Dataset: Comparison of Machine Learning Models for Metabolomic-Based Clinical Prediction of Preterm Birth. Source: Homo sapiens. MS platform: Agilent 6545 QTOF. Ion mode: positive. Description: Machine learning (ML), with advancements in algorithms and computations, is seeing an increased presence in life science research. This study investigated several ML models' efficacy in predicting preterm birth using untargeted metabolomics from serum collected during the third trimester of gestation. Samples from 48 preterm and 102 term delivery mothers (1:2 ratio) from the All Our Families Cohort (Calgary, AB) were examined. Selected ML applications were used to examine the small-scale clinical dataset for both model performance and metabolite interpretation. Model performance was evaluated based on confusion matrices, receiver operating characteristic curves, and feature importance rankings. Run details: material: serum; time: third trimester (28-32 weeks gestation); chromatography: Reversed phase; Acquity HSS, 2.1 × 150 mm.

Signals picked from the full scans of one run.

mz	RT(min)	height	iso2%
112.530	1.49	7.7e2	-
137.019	1.49	8.3e2	-
219.017	1.50	8.7e2	-
133.033	1.51	2.5e3	-
172.058	1.51	2.3e3	-
86.517	1.51	2.1e3	-
244.079	1.51	1.4e3	-
66.004	1.53	1.5e3	-
224.127	1.53	2.3e3	-
228.083	1.53	1.9e3	-
249.028	1.54	1.4e3	-
175.059	1.54	8.3e2	-
153.063	1.54	7.0e2	-
226.068	1.54	6.7e2	-
154.047	1.54	3.7e3	-
246.109	1.54	7.5e2	-
215.088	1.55	1.8e3	-
230.138	1.55	9.8e2	-
162.998	1.55	8.5e2	-
250.104	1.56	4.4e3	-
243.083	1.57	2.9e3	-
196.097	1.57	2.0e3	-
258.133	1.57	1.4e3	-
291.069	1.57	1.1e3	-
228.122	1.58	9.2e2	-
338.117	1.58	9.2e2	-
216.054	1.59	1.5e3	-
282.190	1.59	1.3e3	-
152.031	1.59	6.8e2	-
176.066	1.59	5.0e3	-
154.083	1.59	2.8e3	-
262.096	1.59	1.3e3	-
128.070	1.61	5.4e3	-
100.075	1.61	8.4e2	-
109.076	1.62	3.1e3	-
108.041	1.63	3.7e3	-
163.047	1.63	1.1e3	-
102.127	1.63	1.1e3	-
86.060	1.63	8.3e2	-
242.099	1.64	7.6e2	-
365.140	1.64	2.1e3	-
148.096	1.64	1.0e3	-
327.190	1.64	7.2e2	-
261.093	1.65	4.0e3	-
170.078	1.65	1.1e3	-
258.095	1.65	7.3e2	-
159.065	1.66	1.2e3	-
260.112	1.67	3.8e3	-
200.061	1.67	2.5e3	-
234.133	1.67	1.4e3	-
212.089	1.67	2.6e3	-
167.079	1.68	1.6e3	-
175.048	1.68	8.6e2	-
124.075	1.68	1.2e3	-
189.073	1.69	5.2e3	-
155.118	1.69	1.1e3	-
229.154	1.70	2.7e3	-
241.068	1.73	2.1e3	-
141.067	1.73	6.9e2	-
122.964	1.73	9.0e2	-
88.932	1.73	8.4e2	-
68.993	1.74	3.3e3	-
150.052	1.74	1.1e3	-
98.025	1.74	8.6e2	-
242.064	1.74	7.5e2	-
218.138	1.74	1.4e3	-
164.107	1.74	7.3e2	-
204.123	1.75	3.7e3	-
88.076	1.75	1.9e3	-
185.078	1.75	1.8e3	-
152.069	1.76	3.0e3	-
225.123	1.76	1.9e3	-
200.127	1.76	1.2e3	-
203.088	1.76	1.2e3	-
245.099	1.77	3.0e3	-
247.105	1.77	1.1e3	-
96.044	1.77	7.5e2	-
226.143	1.77	1.5e3	-
146.117	1.77	8.3e2	-
240.083	1.77	7.5e2	-
168.063	1.78	3.9e3	-
201.073	1.78	2.4e3	-
184.058	1.78	1.9e3	-
318.151	1.78	8.8e2	-
165.063	1.78	8.2e2	-
183.062	1.78	6.9e2	-
175.060	1.79	4.7e3	-
213.073	1.79	2.4e3	-
323.063	1.79	9.6e2	-
237.034	1.79	2.3e3	-
72.937	1.79	1.4e3	-
238.104	1.79	1.4e3	-
136.526	1.79	6.9e2	-
162.036	1.80	1.9e3	-
166.017	1.80	1.5e3	-
184.027	1.80	1.3e3	-
189.008	1.81	5.1e3	-
219.053	1.81	1.1e3	-
395.058	1.81	8.9e2	-
109.023	1.81	7.9e2	-
87.028	1.81	6.8e2	-
269.030	1.82	1.4e3	-
97.991	1.82	1.1e3	-
275.046	1.82	9.0e2	-
69.033	1.82	8.3e2	-
124.990	1.82	4.8e3	-
133.051	1.82	1.6e3	-
115.075	1.82	1.6e3	-
190.045	1.82	1.1e3	-
217.038	1.82	8.7e2	-
293.053	1.82	8.2e2	-
107.541	1.82	7.4e2	-
131.001	1.83	2.5e3	-
247.048	1.83	1.4e3	-
113.963	1.83	3.3e3	-
361.077	1.84	1.1e3	-
132.043	1.84	6.7e2	-
227.052	1.84	7.9e2	-
293.090	1.85	2.8e3	-
216.123	1.85	2.6e3	-
299.107	1.85	9.2e2	-
303.035	1.86	7.1e2	-
141.049	1.88	1.5e3	-
189.050	1.88	1.3e3	-
89.059	1.88	9.2e2	-
252.038	1.89	2.0e3	-
170.070	1.89	1.6e3	-
168.122	1.89	1.3e3	-
242.138	1.89	7.3e2	-
103.086	1.89	1.3e3	-
125.068	1.90	1.2e3	-
236.051	1.90	9.9e2	-
297.090	1.90	8.3e2	-
87.009	1.92	2.1e3	-
162.054	1.92	1.9e3	-
112.990	1.92	9.0e2	-
107.523	1.93	3.3e3	-
217.097	1.93	2.1e3	-
143.067	1.93	4.3e3	-
133.033	1.94	3.7e3	-
116.016	1.94	3.4e3	-
219.017	1.94	3.3e3	-
284.111	1.94	7.0e2	-
176.127	1.95	2.6e3	-
160.038	1.95	1.0e3	-
137.998	1.95	9.9e2	-
90.091	1.97	1.6e3	-
210.073	1.97	1.1e3	-
293.146	1.98	1.1e3	-
99.033	1.98	6.8e2	-
275.109	1.98	3.6e3	-
171.020	1.98	2.8e3	-
147.003	1.99	4.7e3	-
223.105	1.99	2.0e3	-
159.076	1.99	1.7e3	-
202.107	2.00	9.0e2	-
113.523	2.00	3.0e3	-
167.002	2.00	1.7e3	-
232.118	2.00	1.7e3	-
217.038	2.00	8.4e2	-
181.058	2.01	4.2e3	-
277.059	2.01	1.3e3	-
231.017	2.01	1.2e3	-
184.094	2.01	1.0e3	-
359.067	2.01	9.3e2	-
166.039	2.01	1.7e3	-
93.010	2.01	1.2e3	-
167.056	2.02	3.5e3	-
139.033	2.02	3.0e3	-
245.063	2.02	7.4e2	-
100.075	2.03	2.3e3	-
303.103	2.03	1.3e3	-
250.127	2.03	1.1e3	-
231.083	2.04	3.4e3	-
162.998	2.04	6.6e2	-
212.089	2.04	4.8e3	-
183.062	2.04	1.2e3	-
182.079	2.04	1.0e3	-
190.144	2.04	1.0e3	-
225.073	2.04	7.6e2	-
273.093	2.05	1.3e3	-
223.082	2.05	9.7e2	-
200.127	2.05	1.2e3	-
244.117	2.05	7.6e2	-
234.133	2.06	3.1e3	-
262.127	2.06	2.4e3	-
239.077	2.07	7.8e2	-
259.078	2.09	1.7e3	-
83.085	2.10	1.1e3	-
88.076	2.11	1.4e3	-
181.133	2.11	1.6e3	-
159.065	2.13	1.2e3	-
246.133	2.14	2.7e3	-
158.027	2.15	1.4e3	-
198.074	2.17	9.8e2	-
156.026	2.17	1.4e3	-
157.084	2.18	2.1e3	-
187.093	2.19	1.4e3	-
122.096	2.20	1.3e3	-
289.124	2.20	1.9e3	-
